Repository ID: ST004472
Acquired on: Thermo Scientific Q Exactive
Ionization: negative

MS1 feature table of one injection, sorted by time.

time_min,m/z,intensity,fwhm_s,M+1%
7.88,838.005,5.7e5,45,-
7.88,332.478,5.6e5,47,-
7.88,445.987,5.0e5,36,-
7.88,428.319,4.8e5,39,-
7.88,516.657,4.8e5,44,80
7.88,836.008,4.4e5,43,-
7.88,434.490,4.2e5,46,-
7.88,551.327,3.9e5,35,-
7.88,492.486,3.2e5,42,-
7.88,487.493,3.0e5,44,-
7.88,462.323,2.6e5,31,-
7.88,433.492,2.1e5,40,-
7.88,443.324,2.1e5,28,-
7.88,458.995,1.9e5,47,-
7.88,588.660,1.9e5,4,-
7.88,493.484,1.9e5,39,-
7.88,944.011,1.8e5,22,-
7.88,768.000,1.6e5,17,-
7.88,447.984,1.5e5,9,-
7.88,874.671,1.5e5,6,-
7.88,391.652,1.4e5,28,-
7.88,430.316,1.3e5,21,-
7.88,728.670,1.3e5,6,-
7.88,143.970,1.2e5,40,-
7.89,498.324,9.1e5,44,-
7.89,515.992,8.3e5,45,46
7.89,408.987,8.1e5,47,-
7.89,384.483,7.1e5,47,-
7.89,695.998,6.5e5,41,-
7.89,694.001,6.4e5,43,-
7.89,496.993,4.6e5,41,-
7.89,500.987,4.6e5,35,-
7.89,697.329,3.9e5,21,-
7.89,385.481,3.9e5,41,-
7.89,553.990,3.3e5,14,-
7.89,463.654,2.8e5,36,-
7.89,837.506,2.3e5,8,-
7.89,482.653,2.0e5,19,-
7.89,597.494,2.0e5,47,-
7.89,498.657,1.4e5,5,-
7.89,382.486,9.9e5,47,-
7.89,500.321,6.7e5,43,-
7.89,302.981,6.1e5,46,-
7.89,409.320,2.8e5,21,-
7.89,550.662,2.7e5,22,-
7.89,839.336,2.5e5,36,-
7.89,333.477,2.0e5,41,-
7.89,606.994,1.7e5,6,-
7.89,549.996,1.6e5,8,-
7.89,486.495,1.2e5,48,-
7.90,426.988,4.9e5,28,-
7.90,352.989,4.1e5,48,-
7.90,544.490,1.9e5,47,-
7.90,675.668,1.6e5,19,-
7.90,678.330,1.4e5,15,-
7.90,481.988,3.3e5,6,-
7.90,783.005,3.2e5,15,-
7.90,641.663,2.5e5,26,-
7.90,464.320,2.0e5,32,-
7.90,872.675,1.9e5,9,-
7.90,196.973,1.6e5,33,-
7.90,604.330,1.6e5,11,-
7.90,728.004,1.4e5,9,-
7.90,624.661,1.3e5,19,-
7.91,140.922,1.6e5,28,-
7.91,70.926,1.5e5,28,-
7.91,390.987,1.2e5,10,-
7.92,176.952,1.5e5,45,-
7.92,144.066,1.5e5,11,-
7.93,943.012,1.2e5,29,-
7.96,183.999,1.2e5,31,-
7.97,152.002,3.8e5,8,-
7.98,256.039,2.9e5,7,-
7.98,137.024,1.5e5,10,-
7.98,79.957,1.3e5,23,-
7.98,93.034,1.7e5,8,-
7.98,145.050,1.5e5,22,-
7.99,231.992,5.1e5,9,8
7.99,198.954,2.5e5,7,-
7.99,159.030,1.2e5,6,-
8.00,216.981,9.9e5,8,8
8.00,222.010,1.6e5,32,-
8.00,258.921,1.5e5,7,-
8.00,330.919,2.4e5,5,25
8.01,96.922,2.1e5,58,-
8.01,130.957,1.9e5,72,-
8.01,312.908,1.2e5,6,-
8.02,115.003,6.6e5,17,5
8.02,130.889,2.4e5,10,12
8.02,128.892,2.2e5,11,-
8.02,208.934,6.3e5,6,-
8.02,140.986,4.5e5,3,-
8.02,210.931,2.5e5,5,-
8.02,634.317,1.3e5,16,34
8.03,214.072,1.3e5,6,-
8.04,261.087,1.4e5,7,-
8.04,190.037,5.2e5,23,-
8.04,168.066,3.0e5,17,10
8.04,129.055,2.9e5,59,-
8.05,191.082,5.4e5,8,11
